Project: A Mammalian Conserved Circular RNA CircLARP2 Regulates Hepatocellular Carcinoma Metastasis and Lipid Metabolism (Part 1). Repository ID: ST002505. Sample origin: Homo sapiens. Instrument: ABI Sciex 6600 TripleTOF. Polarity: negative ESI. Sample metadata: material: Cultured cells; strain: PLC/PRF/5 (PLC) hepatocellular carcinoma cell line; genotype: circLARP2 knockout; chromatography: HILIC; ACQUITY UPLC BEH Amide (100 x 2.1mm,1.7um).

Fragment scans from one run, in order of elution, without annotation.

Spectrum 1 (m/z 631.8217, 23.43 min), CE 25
m/z:
77.297, 141.627, 149.514, 206.660, 278.878, 304.914, 477.071
Rel. Int.:
3923, 4238, 3811, 4099, 3711, 10000, 4595

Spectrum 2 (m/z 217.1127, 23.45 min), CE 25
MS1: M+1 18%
m/z:
96.959, 127.870, 146.961, 148.948, 148.958, 159.860, 170.884, 175.065, 215.032, 217.112
Rel. Int.:
2915, 1682, 2788, 1143, 1853, 2197, 1687, 10000, 1180, 2402

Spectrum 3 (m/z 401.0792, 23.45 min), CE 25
m/z:
112.985, 174.957, 248.902, 264.875, 264.937, 313.098, 318.210, 331.111, 357.090
Rel. Int.:
10000, 3572, 5640, 4138, 3279, 5059, 2057, 9487, 5718

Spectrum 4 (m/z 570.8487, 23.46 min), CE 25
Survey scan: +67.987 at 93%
m/z:
112.985, 174.956, 214.177, 304.915, 434.875
Rel. Int.:
444, 3745, 1040, 10000, 3223

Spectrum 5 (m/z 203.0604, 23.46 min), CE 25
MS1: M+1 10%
m/z:
114.938, 118.966, 157.000, 158.998, 161.013, 175.066, 201.044, 203.060
Rel. Int.:
666, 933, 383, 469, 10000, 340, 217, 2590

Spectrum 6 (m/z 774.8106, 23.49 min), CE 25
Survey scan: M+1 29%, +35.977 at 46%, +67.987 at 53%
m/z:
112.985, 174.956, 181.205, 301.906, 304.916, 340.056, 434.875, 569.794, 570.697, 580.332
Rel. Int.:
4978, 2399, 1616, 2644, 8218, 1877, 10000, 1602, 1621, 1588

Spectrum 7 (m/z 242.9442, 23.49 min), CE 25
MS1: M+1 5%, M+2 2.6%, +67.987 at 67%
m/z:
146.961, 174.956
Rel. Int.:
2722, 10000

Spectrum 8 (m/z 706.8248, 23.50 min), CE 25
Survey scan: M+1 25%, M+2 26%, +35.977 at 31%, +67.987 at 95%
m/z:
112.985, 174.956, 304.915, 431.404, 434.877, 503.460
Rel. Int.:
2378, 2135, 10000, 1189, 8643, 966

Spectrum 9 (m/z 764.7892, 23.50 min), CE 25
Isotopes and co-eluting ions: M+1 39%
m/z:
112.985, 213.995, 214.018, 278.915, 288.937, 293.128, 301.909, 408.873, 454.391, 492.848
Rel. Int.:
10000, 6558, 6606, 3477, 4080, 3447, 3530, 3450, 3101, 3289

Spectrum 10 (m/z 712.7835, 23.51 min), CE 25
m/z:
102.956, 112.985, 174.956, 304.915, 372.903, 440.834, 440.891, 508.824, 709.462, 710.743
Rel. Int.:
850, 1643, 1932, 10000, 1793, 1594, 1000, 1152, 757, 903

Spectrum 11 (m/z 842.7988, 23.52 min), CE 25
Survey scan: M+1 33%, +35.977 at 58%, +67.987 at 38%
m/z:
112.985, 215.040, 215.061, 295.968, 301.941, 304.916, 314.923, 376.433, 434.874, 570.816
Rel. Int.:
4600, 7109, 6230, 3240, 3547, 7588, 3062, 3462, 10000, 3484

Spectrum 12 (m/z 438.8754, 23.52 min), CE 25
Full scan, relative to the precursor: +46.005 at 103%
m/z:
166.924, 174.956, 214.923, 214.943, 234.912, 324.865
Rel. Int.:
5137, 10000, 2411, 3726, 2915, 2216

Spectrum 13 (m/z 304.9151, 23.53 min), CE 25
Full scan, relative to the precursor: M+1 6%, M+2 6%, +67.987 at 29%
m/z:
146.961, 174.956, 304.915
Rel. Int.:
1643, 10000, 333

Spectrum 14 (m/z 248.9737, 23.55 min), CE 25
m/z:
112.985, 180.912, 180.973, 198.924, 248.974
Rel. Int.:
9448, 3586, 291, 314, 10000

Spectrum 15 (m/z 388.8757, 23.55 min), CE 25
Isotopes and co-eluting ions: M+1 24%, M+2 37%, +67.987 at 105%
m/z:
80.846, 83.839, 108.166, 138.639, 168.712, 174.956, 191.390, 252.915, 276.899, 327.547
Rel. Int.:
660, 565, 588, 571, 633, 10000, 587, 716, 956, 642

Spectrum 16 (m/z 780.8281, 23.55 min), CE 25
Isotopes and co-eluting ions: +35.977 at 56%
m/z:
112.985, 129.975, 143.935, 174.957, 214.038, 304.916, 372.903, 508.815, 729.605, 741.346
Rel. Int.:
4434, 1942, 1677, 2393, 4636, 10000, 2571, 2109, 1925, 1771

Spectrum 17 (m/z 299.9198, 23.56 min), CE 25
m/z:
114.029, 154.087, 163.951, 183.914, 187.942, 231.933, 269.238
Rel. Int.:
2705, 2837, 3799, 3960, 10000, 3508, 2817

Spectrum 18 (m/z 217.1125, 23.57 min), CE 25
m/z:
96.959, 127.870, 133.018, 146.961, 148.949, 148.958, 159.860, 170.883, 175.065, 217.112
Rel. Int.:
1501, 2218, 1267, 2969, 1604, 1433, 2262, 1447, 10000, 1027

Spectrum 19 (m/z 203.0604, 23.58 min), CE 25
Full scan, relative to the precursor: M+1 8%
m/z:
114.938, 118.966, 156.999, 158.997, 161.013, 175.065, 201.044, 203.061
Rel. Int.:
528, 901, 366, 403, 10000, 222, 216, 2231

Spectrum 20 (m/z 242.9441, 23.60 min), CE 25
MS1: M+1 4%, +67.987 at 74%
m/z:
146.961, 174.956
Rel. Int.:
2465, 10000

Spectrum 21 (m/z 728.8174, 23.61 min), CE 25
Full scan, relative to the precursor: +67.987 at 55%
m/z:
102.956, 112.985, 129.976, 174.957, 213.773, 295.004, 304.917, 388.895, 513.162, 719.710
Rel. Int.:
2561, 7939, 2374, 6553, 5264, 2744, 10000, 2988, 2498, 2510

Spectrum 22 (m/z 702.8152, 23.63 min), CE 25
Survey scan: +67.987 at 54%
m/z:
112.985, 278.917, 294.887, 301.904, 304.916, 355.166, 386.795, 553.349, 644.687
Rel. Int.:
6494, 5068, 5039, 5015, 10000, 2690, 2354, 3198, 2494

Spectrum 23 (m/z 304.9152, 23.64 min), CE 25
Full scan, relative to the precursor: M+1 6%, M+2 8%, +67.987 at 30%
m/z:
146.961, 174.956, 304.915
Rel. Int.:
1708, 10000, 324

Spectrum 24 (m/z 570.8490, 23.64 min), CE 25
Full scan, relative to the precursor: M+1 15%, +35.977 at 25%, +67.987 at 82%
m/z:
174.956, 175.997, 235.293, 278.915, 288.940, 304.915, 434.874
Rel. Int.:
3164, 321, 337, 364, 337, 10000, 3926

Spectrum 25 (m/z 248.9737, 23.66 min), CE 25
m/z:
112.985, 136.909, 180.912, 180.973, 198.922, 220.910, 248.974
Rel. Int.:
8853, 182, 3501, 276, 353, 180, 10000

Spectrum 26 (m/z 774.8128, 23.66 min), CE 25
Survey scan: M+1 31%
m/z:
80.887, 102.122, 112.985, 143.025, 174.958, 283.146, 304.915, 325.714, 329.821, 434.873
Rel. Int.:
2272, 2031, 3835, 2125, 3484, 2238, 9038, 2688, 2264, 10000

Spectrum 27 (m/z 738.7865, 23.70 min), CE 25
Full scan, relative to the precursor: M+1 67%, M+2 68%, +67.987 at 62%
m/z:
86.018, 112.985, 174.956, 301.951, 304.916, 418.375, 466.837
Rel. Int.:
3750, 10000, 4421, 5791, 4326, 4307, 4229

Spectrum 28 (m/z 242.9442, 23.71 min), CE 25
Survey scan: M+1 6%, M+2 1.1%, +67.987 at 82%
m/z:
146.961, 174.956
Rel. Int.:
2588, 10000

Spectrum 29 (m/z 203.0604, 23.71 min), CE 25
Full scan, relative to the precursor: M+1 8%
m/z:
114.938, 118.966, 156.999, 158.997, 161.013, 201.045, 203.061
Rel. Int.:
627, 1039, 337, 452, 10000, 286, 2360

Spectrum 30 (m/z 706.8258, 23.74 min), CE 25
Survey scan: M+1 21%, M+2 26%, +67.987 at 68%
m/z:
112.985, 133.080, 174.955, 194.233, 214.012, 214.034, 304.915, 395.253, 434.874, 524.839
Rel. Int.:
1560, 959, 2432, 872, 1458, 1655, 10000, 906, 8027, 1012
